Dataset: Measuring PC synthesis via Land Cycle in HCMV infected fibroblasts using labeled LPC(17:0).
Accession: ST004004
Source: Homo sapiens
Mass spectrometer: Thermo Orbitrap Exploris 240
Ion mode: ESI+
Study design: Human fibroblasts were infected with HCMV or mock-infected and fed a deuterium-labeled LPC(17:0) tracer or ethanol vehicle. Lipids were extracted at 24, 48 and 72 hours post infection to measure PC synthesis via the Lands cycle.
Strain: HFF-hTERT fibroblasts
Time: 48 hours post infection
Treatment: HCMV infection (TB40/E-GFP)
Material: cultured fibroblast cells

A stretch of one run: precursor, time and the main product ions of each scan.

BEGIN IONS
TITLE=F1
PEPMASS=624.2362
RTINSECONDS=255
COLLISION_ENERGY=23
96.926 32
148.997 35
172.840 32
184.073 100
196.983 35
295.103 52
END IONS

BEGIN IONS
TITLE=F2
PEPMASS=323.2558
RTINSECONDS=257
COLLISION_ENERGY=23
60.042 4
60.942 6
76.100 4
88.126 5
88.978 4
152.860 4
323.256 100
END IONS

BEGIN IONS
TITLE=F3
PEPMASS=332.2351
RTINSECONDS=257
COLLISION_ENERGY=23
128.917 97
150.140 96
207.903 100
END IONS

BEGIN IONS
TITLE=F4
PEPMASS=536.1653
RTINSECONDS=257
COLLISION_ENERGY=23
62.981 21
68.912 21
84.005 21
202.066 36
232.798 24
281.052 44
299.062 100
498.989 26
503.105 50
END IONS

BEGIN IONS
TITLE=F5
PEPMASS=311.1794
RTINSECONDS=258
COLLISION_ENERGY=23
91.054 87
274.865 66
311.179 100
END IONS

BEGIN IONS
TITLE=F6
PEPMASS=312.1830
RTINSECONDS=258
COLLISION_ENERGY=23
51.899 57
69.084 65
91.054 61
96.127 57
202.089 100
209.013 66
312.185 71
END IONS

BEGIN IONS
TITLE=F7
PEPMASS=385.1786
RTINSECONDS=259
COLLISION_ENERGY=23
54.960 3
67.054 4
86.077 4
93.070 5
105.920 3
119.085 4
133.101 4
134.085 3
385.178 100
END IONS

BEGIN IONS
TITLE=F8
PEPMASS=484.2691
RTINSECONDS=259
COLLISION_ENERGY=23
91.074 18
137.906 23
193.792 16
481.975 18
484.276 100
END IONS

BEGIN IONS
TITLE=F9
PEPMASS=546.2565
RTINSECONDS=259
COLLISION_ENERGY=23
121.862 2
167.980 3
184.073 18
185.077 2
207.998 4
216.049 2
224.797 1
295.053 2
319.837 1
331.250 2
446.971 2
463.330 2
485.204 3
497.412 2
546.256 100
END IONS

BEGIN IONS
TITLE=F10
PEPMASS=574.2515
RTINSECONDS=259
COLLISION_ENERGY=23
84.006 4
85.035 4
138.906 4
184.073 8
282.224 4
364.315 4
463.222 13
528.244 12
574.250 100
END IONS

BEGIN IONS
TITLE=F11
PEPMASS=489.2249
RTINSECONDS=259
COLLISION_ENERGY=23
119.026 3
128.968 3
190.035 3
193.191 3
193.206 3
220.034 3
281.722 3
296.782 3
299.154 3
369.893 3
371.089 3
489.225 100
END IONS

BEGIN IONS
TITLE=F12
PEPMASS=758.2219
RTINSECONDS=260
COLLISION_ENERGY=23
80.948 6
88.978 4
149.045 12
167.056 9
188.918 5
193.177 4
221.085 13
225.043 6
239.095 28
249.097 4
281.051 32
295.104 6
299.062 100
313.116 5
341.019 10
355.070 56
359.029 44
415.037 39
429.088 67
475.002 5
503.107 62
526.792 4
562.144 5
563.075 6
639.400 5
744.468 4
758.221 8
END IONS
